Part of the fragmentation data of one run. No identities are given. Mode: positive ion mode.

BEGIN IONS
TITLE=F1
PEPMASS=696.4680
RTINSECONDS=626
87.0427 252
99.0806 175
117.0907 357
175.1327 230
215.1442 170
244.1727 211
247.8269 134
337.1013 201
467.3080 144
560.5112 163
563.3778 240
694.4516 170
694.8058 153
696.4658 999
END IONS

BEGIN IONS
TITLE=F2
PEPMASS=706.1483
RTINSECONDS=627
87.0443 103
99.0803 42
186.1229 44
273.1911 40
365.1365 529
366.1386 120
679.4618 48
687.1370 60
687.4679 41
703.5203 42
703.8208 108
704.1563 115
704.5023 125
706.1492 999
END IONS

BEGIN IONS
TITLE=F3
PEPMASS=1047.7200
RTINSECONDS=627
87.0457 104
100.0834 33
203.1280 38
795.5547 51
1019.2079 89
1020.2254 38
1023.6916 37
1024.2101 36
1044.2223 120
1044.5641 38
1044.7374 160
1045.2434 175
1045.7568 171
1047.7296 999
END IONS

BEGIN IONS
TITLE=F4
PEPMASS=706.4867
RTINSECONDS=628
87.0434 49
117.0903 51
175.1335 41
267.1805 48
305.8725 42
365.1358 280
366.1400 37
447.2935 29
679.4615 33
703.8205 29
704.1456 34
704.4911 58
704.8340 90
706.4858 999
END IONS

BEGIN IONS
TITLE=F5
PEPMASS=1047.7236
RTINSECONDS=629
87.0432 43
117.0893 31
175.1381 22
186.1275 25
589.3774 21
1019.2294 50
1024.1990 42
1024.7206 36
1025.7087 25
1044.2407 87
1044.7285 121
1045.2418 139
1045.7495 169
1047.7211 999
END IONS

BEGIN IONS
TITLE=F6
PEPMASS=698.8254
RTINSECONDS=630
81.0317 332
87.0444 298
115.0762 358
117.0901 251
175.1322 274
267.1778 379
447.2926 306
559.5199 999
560.5172 384
621.4157 249
679.4606 245
696.1338 401
696.4689 990
696.8058 302
END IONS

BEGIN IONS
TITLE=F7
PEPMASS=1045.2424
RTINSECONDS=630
87.0429 338
175.1343 123
505.3390 160
563.3718 215
679.4603 267
795.5441 152
1023.7219 210
1024.2141 123
1025.2111 128
1041.7638 141
1042.2458 175
1042.7643 151
1042.7941 157
1045.2506 999
END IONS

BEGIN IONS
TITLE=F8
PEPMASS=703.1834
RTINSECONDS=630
87.0436 594
117.0900 442
186.1246 346
244.1704 322
247.8316 280
267.1778 435
365.1367 999
438.2966 319
447.2924 540
467.3028 361
563.3777 342
698.8228 341
699.4785 292
699.9780 463
END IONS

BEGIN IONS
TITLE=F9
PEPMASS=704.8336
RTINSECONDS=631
81.0323 159
87.0441 289
99.0800 170
117.0907 401
267.1793 195
286.8598 172
365.1365 999
366.1388 250
389.2534 222
447.2934 245
467.3060 269
679.4605 157
699.1581 177
704.8349 650
END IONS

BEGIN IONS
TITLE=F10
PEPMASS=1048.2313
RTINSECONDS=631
87.0441 28
563.3861 28
621.4194 29
737.5060 35
1023.6846 32
1024.7028 26
1044.2272 35
1044.7314 46
1045.1250 29
1045.2625 66
1045.7577 119
1046.2527 52
1046.7076 428
1048.2323 999
END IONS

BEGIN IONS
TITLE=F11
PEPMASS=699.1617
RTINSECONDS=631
81.0292 555
87.0427 821
99.0794 859
117.0906 906
267.1762 965
305.8735 581
380.2458 622
389.2555 633
438.2827 588
447.2923 999
505.3380 892
621.4204 607
679.4623 603
696.8175 644
END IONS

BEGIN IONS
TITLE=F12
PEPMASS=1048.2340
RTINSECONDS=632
87.0426 39
99.0795 27
563.3730 27
679.4625 36
795.5414 34
1023.6995 29
1044.2181 25
1044.7316 56
1045.2406 92
1045.7537 94
1046.2534 87
1046.5757 27
1046.7089 335
1048.2328 999
END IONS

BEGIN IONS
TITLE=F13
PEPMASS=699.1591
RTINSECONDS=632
81.0322 633
87.0437 717
117.0905 999
175.1326 783
233.1716 606
305.8696 591
389.2472 576
438.2869 660
447.2965 801
505.3330 792
525.3492 696
563.3796 555
679.4572 732
696.1334 831
END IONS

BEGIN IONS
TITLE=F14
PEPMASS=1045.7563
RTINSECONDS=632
87.0446 151
447.2882 136
563.3822 158
621.4255 247
679.4602 226
737.5022 187
795.5487 163
853.5820 226
911.6292 170
912.6257 120
1023.7032 105
1024.1980 120
1044.2192 351
1045.7537 999
END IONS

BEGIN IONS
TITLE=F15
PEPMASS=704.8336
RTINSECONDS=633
117.0905 379
175.1321 238
233.1763 229
267.1765 334
325.2205 289
365.1379 845
389.2513 224
438.2922 252
447.2914 259
467.3066 302
496.3271 220
621.4171 244
679.4631 293
704.8321 999
END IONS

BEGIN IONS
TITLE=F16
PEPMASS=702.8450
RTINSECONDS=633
99.0804 694
117.0911 968
175.1322 581
215.1463 567
365.1342 999
409.2670 632
438.2875 586
447.2969 752
467.3078 693
496.3320 571
505.3334 769
563.3792 547
621.4195 672
679.4586 574
END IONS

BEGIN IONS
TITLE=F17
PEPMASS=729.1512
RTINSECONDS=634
685.4366 999
686.4430 584
687.4411 201
705.8118 90
706.1493 579
706.4933 781
706.8228 579
707.1577 371
707.4869 137
725.4988 160
725.8201 133
726.1780 102
726.5024 103
727.4725 403
END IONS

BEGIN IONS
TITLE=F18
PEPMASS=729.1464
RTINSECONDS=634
117.0900 77
685.4363 999
686.4407 511
687.4438 132
705.7842 67
706.1527 741
706.4868 978
706.8181 555
707.1539 390
707.4869 142
725.4995 238
725.8256 106
726.4925 93
727.4686 347
END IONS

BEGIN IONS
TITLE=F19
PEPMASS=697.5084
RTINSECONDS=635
81.0303 571
87.0418 580
99.0806 506
117.0899 906
157.1033 704
248.1644 620
267.1769 500
331.2090 506
409.2680 698
409.7712 549
438.2926 999
467.3104 717
496.3264 524
621.4174 605
END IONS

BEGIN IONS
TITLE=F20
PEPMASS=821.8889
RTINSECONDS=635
87.0447 128
337.0998 110
706.1511 104
706.8234 166
802.8957 417
803.2179 419
803.5664 263
803.8874 221
818.5860 239
819.2367 108
819.5843 106
819.9003 333
820.2488 299
821.8828 999
END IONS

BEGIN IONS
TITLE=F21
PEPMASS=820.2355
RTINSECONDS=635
87.0433 448
233.1736 340
531.4340 224
706.1302 242
802.8986 470
803.2242 551
815.9951 251
816.0559 690
816.5399 327
816.5757 372
817.0688 340
817.5600 519
818.2289 529
818.5808 999
END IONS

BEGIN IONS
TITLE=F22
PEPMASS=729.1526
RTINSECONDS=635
337.0992 65
685.4384 679
686.4442 433
687.4407 116
706.1515 708
706.4854 999
706.8183 664
707.1562 347
707.4958 118
725.4949 261
725.8275 182
726.1632 79
726.4991 76
727.4734 320
END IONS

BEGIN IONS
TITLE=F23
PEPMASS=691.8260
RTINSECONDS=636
87.0454 644
99.0789 314
108.0860 534
117.0907 604
166.1160 337
175.1329 302
215.1548 331
233.1705 308
255.1520 290
389.2489 389
563.3802 424
621.4177 395
688.4419 372
689.4567 999
END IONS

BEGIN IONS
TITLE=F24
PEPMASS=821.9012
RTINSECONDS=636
175.1332 119
706.1536 248
706.5032 62
707.8508 101
786.5471 61
802.8873 225
803.2215 138
803.5417 149
817.8936 80
818.5608 79
819.5811 100
819.9030 191
820.2413 311
821.8960 999
END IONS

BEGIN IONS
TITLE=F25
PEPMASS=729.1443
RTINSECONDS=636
685.4373 827
686.4381 402
687.4456 129
706.1509 771
706.4873 999
706.8203 605
707.1576 394
707.4909 178
725.1710 69
725.4897 269
725.8278 347
726.1566 90
726.5047 57
727.4790 365
END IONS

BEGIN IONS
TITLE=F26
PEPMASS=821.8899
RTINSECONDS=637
87.0453 137
139.0759 103
200.1201 136
706.8135 86
802.5284 100
802.8945 327
803.2225 273
803.5627 282
803.9000 134
818.2406 142
818.5856 149
819.9011 278
820.2371 412
821.8919 999
END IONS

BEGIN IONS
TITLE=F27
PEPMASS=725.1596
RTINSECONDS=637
87.0431 137
561.3648 82
685.4299 999
686.4407 400
687.4312 185
706.1509 844
706.4828 898
706.8153 440
707.1515 241
707.4833 88
721.5059 85
723.1812 81
723.4907 166
725.1565 772
END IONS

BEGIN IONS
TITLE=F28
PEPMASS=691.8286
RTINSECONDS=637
99.0814 494
117.0917 353
118.0950 277
166.1202 249
215.1490 213
233.1790 469
244.1658 213
273.1906 253
299.2150 293
389.2553 221
505.3331 197
559.5189 233
688.4401 213
689.4517 999
END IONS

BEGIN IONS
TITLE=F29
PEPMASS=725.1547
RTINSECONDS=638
117.0915 65
175.1336 69
215.1482 82
685.4365 999
686.4393 265
687.4431 101
706.1504 753
706.4862 721
706.8193 488
707.1548 176
721.6083 87
723.1719 80
723.5012 90
725.1559 676
END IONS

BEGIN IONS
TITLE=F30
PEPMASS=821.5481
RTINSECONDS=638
99.0804 247
185.1177 328
337.1056 333
706.1409 424
802.2466 227
802.8738 953
803.2223 999
803.5682 908
803.8904 242
818.2429 484
818.5627 484
818.6487 232
819.5751 313
819.8973 858
END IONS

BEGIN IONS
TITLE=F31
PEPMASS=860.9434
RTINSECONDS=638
706.1469 361
706.8228 331
737.5183 331
795.5262 336
802.8918 614
803.2267 877
803.5677 999
803.8918 327
857.6619 370
858.0818 512
858.5782 419
858.6462 351
858.9465 351
859.2786 541
END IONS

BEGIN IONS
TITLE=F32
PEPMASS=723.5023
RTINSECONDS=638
87.0466 152
495.2709 71
685.4380 999
686.4456 282
703.4812 81
706.1436 287
706.4906 211
706.8156 152
720.4990 79
720.5355 77
721.4246 97
721.5023 245
721.6074 146
723.4980 243
END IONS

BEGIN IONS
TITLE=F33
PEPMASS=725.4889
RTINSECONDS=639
87.0423 112
203.1252 104
337.1166 65
685.4377 690
686.4368 246
706.1517 999
706.4844 900
706.8229 574
707.1559 250
707.4893 87
723.1663 164
723.5018 172
723.8365 163
725.4990 915
END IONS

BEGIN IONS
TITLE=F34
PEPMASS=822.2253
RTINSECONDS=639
87.0451 192
175.1325 133
685.4370 160
706.1496 208
802.8871 184
803.2244 608
803.5646 394
806.5523 155
818.6019 146
819.6038 164
819.9079 276
820.2328 840
820.5676 765
822.2250 999
END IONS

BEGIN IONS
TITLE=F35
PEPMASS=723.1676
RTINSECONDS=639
87.0436 182
337.1038 145
679.4584 121
685.4351 999
686.4407 362
706.1523 356
709.8238 121
719.4824 186
719.5676 140
720.0048 147
720.5009 199
721.5071 390
721.6235 147
723.1605 264
END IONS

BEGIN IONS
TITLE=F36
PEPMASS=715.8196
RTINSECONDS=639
81.0285 326
175.1322 404
337.0990 794
387.2297 411
621.4156 439
712.1490 475
712.4722 730
712.5818 326
712.7402 326
712.8197 333
713.4746 425
713.8323 999
713.9479 340
714.1663 447
END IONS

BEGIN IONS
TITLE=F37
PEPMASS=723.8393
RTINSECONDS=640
117.0897 109
200.1213 111
215.1445 101
337.1062 95
685.4348 999
686.4410 268
706.1483 428
706.4826 364
706.8176 229
707.1548 133
720.5015 96
721.5031 268
721.8555 157
723.8303 188
END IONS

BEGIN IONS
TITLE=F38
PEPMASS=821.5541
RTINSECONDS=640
115.0755 55
233.1828 102
706.1591 127
706.4907 96
706.8126 72
786.5444 60
802.6190 65
802.8867 155
803.2244 399
803.5662 86
806.5543 72
818.2925 63
819.9153 159
821.5541 999
END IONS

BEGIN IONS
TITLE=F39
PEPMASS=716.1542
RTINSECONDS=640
87.0429 449
99.0810 245
209.1124 245
233.1769 275
247.8367 281
452.7975 287
583.3891 281
602.3796 257
712.4583 269
713.4885 257
713.8191 287
713.9340 293
714.4808 329
716.1578 999
END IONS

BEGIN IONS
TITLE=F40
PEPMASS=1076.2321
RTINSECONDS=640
87.0392 183
706.4518 76
989.6787 72
1047.7434 185
1048.2358 349
1048.7527 116
1049.2693 98
1053.2279 94
1072.2700 72
1073.2587 113
1073.7469 111
1074.2498 103
1074.2943 111
1076.2302 999
END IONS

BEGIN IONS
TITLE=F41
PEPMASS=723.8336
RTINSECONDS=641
87.0438 419
115.0750 134
200.1217 155
215.1436 213
229.1430 155
685.4344 999
686.4434 385
687.4392 172
706.1516 748
706.4858 519
706.8206 215
720.5001 123
721.4881 333
723.8373 324
END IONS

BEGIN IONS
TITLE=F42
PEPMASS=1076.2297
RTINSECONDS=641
87.0443 230
261.1631 56
293.0202 53
365.1227 57
1024.0178 54
1047.2087 60
1047.7300 109
1048.2386 143
1052.7288 159
1073.2490 85
1073.5580 61
1073.7520 197
1074.2716 196
1076.2307 999
END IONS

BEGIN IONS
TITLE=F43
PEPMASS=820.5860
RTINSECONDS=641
87.0428 631
204.1344 268
685.4436 243
706.4886 355
706.8195 247
802.8923 414
803.2168 272
803.5546 410
803.8814 280
816.5710 999
817.0757 297
817.5577 631
818.5816 305
818.9156 477
END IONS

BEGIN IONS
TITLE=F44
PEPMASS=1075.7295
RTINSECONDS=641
87.0427 49
386.7431 50
652.1970 38
1016.0439 40
1040.1929 38
1047.7216 82
1047.7987 44
1048.2321 71
1071.2544 37
1071.7693 54
1072.2787 44
1073.2454 176
1073.7504 256
1075.7249 999
END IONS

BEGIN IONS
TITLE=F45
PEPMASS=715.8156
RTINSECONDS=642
87.0442 195
99.0774 85
175.1400 186
215.1488 158
247.1557 85
305.8786 111
373.2635 113
408.7582 97
466.3050 103
712.1400 146
713.1587 107
713.8269 134
714.2424 107
715.8141 999
END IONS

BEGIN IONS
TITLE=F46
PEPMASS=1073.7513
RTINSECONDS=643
87.0442 960
117.0918 182
133.1103 233
203.1239 187
803.2277 307
939.6265 182
1052.7063 335
1053.2314 437
1053.6678 182
1053.7197 318
1070.7732 233
1071.2833 204
1071.8252 187
1073.7435 999
END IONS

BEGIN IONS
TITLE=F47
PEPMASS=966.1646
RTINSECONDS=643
99.0770 134
157.1209 127
706.1950 154
803.2223 140
914.9129 120
943.1716 120
961.7169 120
962.1788 130
962.6706 204
963.1888 297
963.6779 301
964.1933 271
964.6645 401
966.1556 999
END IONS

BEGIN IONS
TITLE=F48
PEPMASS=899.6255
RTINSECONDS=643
87.0437 52
99.0839 76
175.1336 52
273.1875 52
305.8654 56
337.1026 76
554.3699 73
554.8926 65
879.0934 53
895.6431 58
897.4656 50
897.9708 166
898.0385 51
899.6317 999
END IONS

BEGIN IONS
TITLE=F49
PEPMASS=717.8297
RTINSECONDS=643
87.0408 95
117.0915 137
177.1153 76
200.1187 144
215.1419 69
273.1829 100
337.0979 139
525.3478 84
563.3900 71
591.3749 71
714.4819 91
715.4890 587
715.8202 999
716.1529 238
END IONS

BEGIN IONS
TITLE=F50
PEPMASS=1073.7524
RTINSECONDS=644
87.0431 580
429.2778 181
534.3556 176
725.1235 219
796.5472 224
815.0291 185
919.9570 176
1024.7163 243
1052.7189 476
1053.2302 238
1053.7181 333
1068.7382 257
1071.2772 295
1073.7538 999
END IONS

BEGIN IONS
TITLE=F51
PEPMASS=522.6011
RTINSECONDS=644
101.0700 25
115.1109 9
132.9837 9
180.9859 10
186.1263 13
206.1754 11
207.0241 9
270.3166 14
304.1259 9
467.4216 9
519.3435 13
520.1648 9
520.5641 13
522.5975 999
END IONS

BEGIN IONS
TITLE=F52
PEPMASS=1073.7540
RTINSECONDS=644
87.0434 463
99.0785 999
101.0928 512
115.0800 451
117.0904 475
771.5353 475
848.6195 463
1024.1957 890
1052.7528 585
1053.2152 609
1053.7137 841
1053.9988 475
1069.8611 573
1071.7687 573
END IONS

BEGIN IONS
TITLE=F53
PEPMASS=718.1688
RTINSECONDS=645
101.0977 126
117.0893 199
175.1301 97
305.8783 99
306.2101 119
337.0735 106
447.2954 165
496.3323 232
563.3765 131
715.3868 171
715.4793 541
715.8190 999
716.1506 584
716.4783 300
END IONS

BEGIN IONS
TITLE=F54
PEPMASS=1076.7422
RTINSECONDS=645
81.0308 39
337.1214 35
1047.7491 91
1048.7332 40
1052.7323 102
1053.2316 43
1053.7037 79
1054.2355 37
1073.2468 176
1073.7715 120
1074.2520 161
1074.7087 37
1074.7737 156
1076.7395 999
END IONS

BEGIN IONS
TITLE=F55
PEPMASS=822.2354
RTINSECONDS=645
87.0426 113
685.4401 54
785.5157 55
786.0057 54
802.8882 138
803.2211 156
803.8920 73
818.5849 110
818.9158 80
819.9115 150
820.1677 57
820.2438 236
820.5609 397
822.2252 999
END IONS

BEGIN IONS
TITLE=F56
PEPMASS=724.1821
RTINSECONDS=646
87.0429 428
99.0782 221
175.1330 173
247.8329 222
363.9192 159
409.2654 178
563.3774 195
661.4425 164
685.4354 999
686.4454 352
706.1468 476
706.4803 162
719.4985 162
722.5283 207
END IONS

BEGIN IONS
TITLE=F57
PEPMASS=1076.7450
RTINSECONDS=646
475.3046 42
679.4585 48
911.6299 48
1030.7101 40
1047.7260 57
1048.2439 74
1052.7119 39
1053.7186 47
1073.2399 106
1073.6090 50
1073.7321 128
1074.2557 138
1074.7767 154
1076.7427 999
END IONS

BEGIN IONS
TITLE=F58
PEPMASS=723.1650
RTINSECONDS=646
87.0430 388
117.0920 295
175.1323 282
325.2214 233
389.2520 229
409.2701 257
438.2887 240
447.3032 225
467.8187 247
563.3704 247
603.4097 225
685.4323 999
721.5131 297
723.1646 508
END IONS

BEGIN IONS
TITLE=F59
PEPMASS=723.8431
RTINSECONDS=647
87.0441 576
99.0799 238
175.1317 288
233.1747 380
438.2871 379
496.3313 294
505.3311 217
563.3843 220
679.4554 218
685.4377 999
686.4479 258
718.5102 223
721.4999 218
723.8470 724
END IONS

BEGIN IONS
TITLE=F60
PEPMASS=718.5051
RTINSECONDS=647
81.0309 253
87.0441 313
117.0935 367
157.1217 262
159.1371 221
175.1360 221
186.1270 221
229.1408 319
337.1062 245
467.8127 280
525.3677 221
715.4890 763
715.8277 999
716.4903 301
END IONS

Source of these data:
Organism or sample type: Homo sapiens
Instrument: maXis
Material: feces
Data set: Danone fermentation study
Tags: fecal, fermentation, fermented foods
